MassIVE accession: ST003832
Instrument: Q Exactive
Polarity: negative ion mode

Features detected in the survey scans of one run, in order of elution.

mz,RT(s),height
376.033,651,4.5e4
330.028,651,4.4e4
280.978,651,4.2e4
78.959,653,1.8e5
305.033,653,1.5e5
72.993,653,1.3e5
386.970,653,8.5e4
229.036,653,8.3e4
159.011,653,7.7e4
394.044,653,7.6e4
112.041,653,6.1e4
194.947,653,5.0e4
394.977,653,4.7e4
337.083,653,4.5e4
133.009,654,3.1e5
83.014,654,2.3e5
465.090,654,1.1e5
133.023,654,1.0e5
170.994,654,9.6e4
326.974,654,9.2e4
158.010,654,8.6e4
112.999,654,8.2e4
365.018,654,8.1e4
133.031,654,7.7e4
330.047,654,7.6e4
481.980,654,6.9e4
369.032,654,6.2e4
505.065,654,5.5e4
107.024,654,4.9e4
144.067,654,4.9e4
345.024,654,4.9e4
137.028,654,4.9e4
244.986,654,4.3e4
303.036,656,7.2e4
307.031,656,5.5e4
352.983,656,4.2e4
168.991,656,4.9e5
86.025,656,1.6e5
133.057,656,1.5e5
347.003,656,8.6e4
